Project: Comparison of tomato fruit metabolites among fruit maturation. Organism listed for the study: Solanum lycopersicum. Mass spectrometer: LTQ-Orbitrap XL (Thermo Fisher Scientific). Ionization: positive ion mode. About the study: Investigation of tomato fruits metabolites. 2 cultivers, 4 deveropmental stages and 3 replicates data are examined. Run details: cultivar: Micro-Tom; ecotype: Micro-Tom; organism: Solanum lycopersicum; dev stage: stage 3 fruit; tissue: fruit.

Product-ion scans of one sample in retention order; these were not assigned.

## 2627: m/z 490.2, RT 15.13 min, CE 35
472.4 (999), 188.8 (544), 454.4 (528), 224.9 (177), 471.4 (125), 453.7 (77), 436.8 (50), 453.0 (49), 470.4 (46), 248.7 (29), 490.0 (28), 206.9 (22)

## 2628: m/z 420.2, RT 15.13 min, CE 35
257.9 (999), 419.9 (30)

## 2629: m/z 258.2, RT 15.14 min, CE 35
257.8 (999), 239.8 (26), 240.9 (7)

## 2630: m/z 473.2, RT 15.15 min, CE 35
224.9 (999), 472.9 (371), 454.8 (182), 206.8 (158), 414.9 (85), 436.7 (76), 410.8 (39), 454.1 (35), 166.9 (20)

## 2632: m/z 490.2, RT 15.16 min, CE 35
472.3 (999), 454.4 (585), 188.9 (549), 224.9 (209), 453.4 (52), 436.8 (50), 470.5 (49), 452.7 (34), 490.0 (20)

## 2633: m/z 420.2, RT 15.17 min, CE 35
257.8 (999), 419.9 (35)

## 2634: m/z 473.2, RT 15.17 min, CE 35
224.7 (999), 472.9 (300), 454.7 (201), 206.9 (171), 436.7 (72), 414.9 (68), 410.9 (33)

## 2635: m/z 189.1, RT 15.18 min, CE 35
188.8 (999)

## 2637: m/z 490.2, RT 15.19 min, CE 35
472.5 (999), 454.4 (705), 188.8 (664), 224.8 (236), 471.6 (137), 436.7 (91), 470.8 (72), 453.4 (72), 248.7 (39), 418.8 (30), 206.8 (29), 469.7 (28), 452.5 (25), 414.8 (20)

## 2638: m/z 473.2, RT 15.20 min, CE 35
224.7 (999), 472.9 (266), 454.8 (186), 206.9 (165), 414.8 (83), 436.7 (60), 410.7 (43), 166.8 (25), 454.1 (20)

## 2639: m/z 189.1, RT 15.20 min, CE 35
188.8 (999)

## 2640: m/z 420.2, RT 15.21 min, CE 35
257.9 (999), 419.9 (44)

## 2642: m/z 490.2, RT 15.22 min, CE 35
472.4 (999), 454.5 (639), 188.9 (632), 224.8 (251), 471.5 (144), 453.5 (87), 436.6 (85), 470.4 (39), 206.9 (31), 248.6 (27), 452.9 (26), 419.0 (23)

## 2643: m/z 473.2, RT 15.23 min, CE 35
224.8 (999), 472.8 (253), 454.7 (190), 206.8 (138), 436.7 (77), 414.9 (64), 410.9 (40)

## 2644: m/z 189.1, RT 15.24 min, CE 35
188.8 (999)

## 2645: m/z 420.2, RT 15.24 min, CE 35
257.8 (999), 419.9 (49)

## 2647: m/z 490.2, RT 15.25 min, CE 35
472.3 (999), 454.3 (678), 188.8 (594), 224.7 (206), 436.7 (67), 471.1 (55), 418.7 (27), 206.9 (25), 470.4 (22), 342.8 (21), 248.8 (21)

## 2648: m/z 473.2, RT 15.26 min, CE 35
224.8 (999), 472.9 (258), 454.9 (166), 206.8 (153), 436.6 (71), 414.9 (64), 454.2 (50), 410.7 (38)

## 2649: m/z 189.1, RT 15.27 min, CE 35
188.7 (999), 170.8 (1), 119.0 (1), 172.0 (1), 152.9 (1), 113.0 (1), 147.9 (1), 130.0 (1), 168.1 (1)

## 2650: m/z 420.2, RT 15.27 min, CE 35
257.8 (999), 419.9 (50)

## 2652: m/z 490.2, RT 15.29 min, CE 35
472.4 (999), 454.5 (652), 188.8 (546), 224.8 (191), 471.1 (116), 436.9 (46), 453.3 (38), 436.2 (36), 469.9 (34), 452.6 (32), 206.8 (31), 248.7 (21)

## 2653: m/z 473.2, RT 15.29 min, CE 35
224.8 (999), 472.9 (314), 454.9 (178), 206.9 (152), 436.7 (76), 414.8 (65), 410.7 (47), 454.3 (27), 166.8 (21)

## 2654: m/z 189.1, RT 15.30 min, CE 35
188.8 (999)

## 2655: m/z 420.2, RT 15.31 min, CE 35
257.9 (999), 419.9 (60)

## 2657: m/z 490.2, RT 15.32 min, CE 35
472.4 (999), 188.8 (499), 454.4 (486), 224.8 (186), 453.5 (87), 436.7 (62), 470.7 (60), 489.9 (36), 206.8 (23), 469.8 (23)

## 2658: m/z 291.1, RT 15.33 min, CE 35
290.8 (999), 272.8 (283), 246.9 (22), 244.9 (20)

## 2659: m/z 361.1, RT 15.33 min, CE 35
198.8 (999), 342.7 (410), 360.8 (205), 180.7 (140), 198.1 (68), 162.6 (48), 316.9 (34), 314.7 (31), 129.8 (22), 343.6 (21)

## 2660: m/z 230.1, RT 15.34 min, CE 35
229.7 (999), 211.8 (67), 193.9 (24), 181.8 (17), 212.8 (6)

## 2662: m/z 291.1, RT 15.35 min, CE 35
272.8 (999), 244.8 (67), 246.8 (66)

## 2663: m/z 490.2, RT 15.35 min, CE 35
472.4 (999), 188.8 (470), 454.0 (330), 454.8 (279), 224.8 (170), 471.3 (109), 490.0 (80), 470.3 (46), 436.8 (38), 452.8 (25), 436.0 (24), 418.9 (22), 248.7 (22), 426.7 (21)

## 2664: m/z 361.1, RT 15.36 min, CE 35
198.7 (999), 342.7 (386), 180.6 (155), 316.9 (59), 129.8 (34), 314.7 (33), 343.7 (26), 162.7 (23)

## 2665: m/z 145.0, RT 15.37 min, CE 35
144.7 (999)

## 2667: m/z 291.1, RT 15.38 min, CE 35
290.8 (999), 272.7 (283), 246.9 (19), 244.7 (18), 158.9 (6)

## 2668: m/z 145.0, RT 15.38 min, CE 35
144.7 (999), 68.9 (1), 131.8 (1)

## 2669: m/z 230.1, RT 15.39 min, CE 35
229.7 (999), 211.7 (65), 193.8 (17), 181.8 (12)

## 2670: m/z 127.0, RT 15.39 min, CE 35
126.8 (999), 120.1 (1)

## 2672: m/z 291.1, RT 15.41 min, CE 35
290.8 (999), 272.8 (267), 246.9 (19), 244.8 (18)

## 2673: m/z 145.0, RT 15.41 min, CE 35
144.8 (999), 114.9 (1)

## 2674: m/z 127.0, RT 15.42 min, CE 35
126.6 (999)

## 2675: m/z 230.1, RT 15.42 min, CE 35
229.8 (999), 211.7 (58), 193.9 (19), 181.8 (15), 212.9 (5)

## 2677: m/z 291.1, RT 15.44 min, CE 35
290.7 (999), 272.8 (282), 246.9 (22), 244.8 (15)

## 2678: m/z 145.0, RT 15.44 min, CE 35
144.8 (999), 114.9 (1), 117.0 (1), 133.1 (1), 89.0 (1)

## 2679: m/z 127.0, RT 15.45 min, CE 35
126.7 (999)

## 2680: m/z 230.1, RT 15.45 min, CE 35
229.8 (999), 211.8 (67), 193.9 (22), 181.8 (13)

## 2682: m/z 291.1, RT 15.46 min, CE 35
290.7 (999), 272.8 (260), 246.8 (22), 244.9 (17)

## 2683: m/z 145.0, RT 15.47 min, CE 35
144.8 (999), 114.1 (1), 117.1 (1), 114.8 (1)

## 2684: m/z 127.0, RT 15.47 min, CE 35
126.7 (999), 86.0 (1)

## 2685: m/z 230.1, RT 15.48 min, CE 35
229.8 (999), 211.7 (61), 193.9 (20), 181.7 (16)

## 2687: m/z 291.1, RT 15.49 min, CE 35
290.8 (999), 272.8 (289), 244.9 (22), 246.9 (17)

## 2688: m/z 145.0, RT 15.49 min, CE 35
144.8 (999), 114.9 (1), 129.9 (1)

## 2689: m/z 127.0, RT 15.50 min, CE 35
126.7 (999), 71.0 (1)

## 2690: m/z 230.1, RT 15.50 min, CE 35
229.7 (999), 211.8 (59), 193.8 (23), 181.7 (14)

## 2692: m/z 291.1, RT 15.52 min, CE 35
290.8 (999), 272.8 (283), 246.9 (22), 244.9 (18)

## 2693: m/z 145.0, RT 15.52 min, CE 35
144.7 (999), 116.8 (1), 128.0 (1)

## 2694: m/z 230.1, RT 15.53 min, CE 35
229.8 (999), 211.7 (56), 193.9 (26), 181.8 (17)

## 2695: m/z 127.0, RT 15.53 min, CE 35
98.1 (999)

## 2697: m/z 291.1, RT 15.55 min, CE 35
290.8 (999), 272.8 (259), 246.8 (19), 244.8 (16)

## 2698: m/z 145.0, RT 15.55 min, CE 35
144.7 (999), 108.9 (1), 112.9 (1), 131.9 (1), 133.8 (1)

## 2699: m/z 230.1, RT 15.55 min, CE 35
229.7 (999), 211.7 (71), 193.8 (23), 181.8 (14), 212.8 (4)

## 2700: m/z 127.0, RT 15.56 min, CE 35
126.7 (999), 124.9 (1)

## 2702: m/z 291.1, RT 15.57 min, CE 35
290.8 (999), 272.8 (249), 246.9 (19), 244.7 (15)

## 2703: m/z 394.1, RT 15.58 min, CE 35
272.8 (999), 121.7 (43), 152.7 (20)

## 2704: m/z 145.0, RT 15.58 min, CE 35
144.8 (999)

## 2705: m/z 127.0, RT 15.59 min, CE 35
126.8 (999)

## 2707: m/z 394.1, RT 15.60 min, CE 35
272.8 (999), 121.7 (46), 152.6 (21)

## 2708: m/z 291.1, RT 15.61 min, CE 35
290.8 (999), 272.8 (303), 246.8 (22), 244.8 (21)

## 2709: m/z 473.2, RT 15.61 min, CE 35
454.6 (999), 206.7 (659), 248.6 (285), 453.9 (240), 436.6 (163), 472.9 (130), 224.8 (62), 453.2 (57), 188.9 (40), 230.6 (35), 467.2 (35), 148.8 (27), 435.6 (27)

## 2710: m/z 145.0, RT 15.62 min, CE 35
144.6 (999)

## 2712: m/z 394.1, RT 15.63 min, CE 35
272.8 (999), 121.6 (41), 152.7 (22)

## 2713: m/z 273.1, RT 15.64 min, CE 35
272.8 (999), 254.8 (13), 244.8 (7)

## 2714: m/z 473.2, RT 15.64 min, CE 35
454.6 (999), 206.8 (602), 453.7 (232), 248.7 (215), 472.9 (149), 436.5 (136), 230.7 (56), 188.8 (37), 224.6 (35), 455.7 (23), 148.7 (22)

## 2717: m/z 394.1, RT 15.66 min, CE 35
272.8 (999), 121.7 (46), 152.8 (27)

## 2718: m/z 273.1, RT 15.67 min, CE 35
272.8 (999), 254.8 (16), 244.9 (7)

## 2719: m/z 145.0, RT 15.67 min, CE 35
144.6 (999)
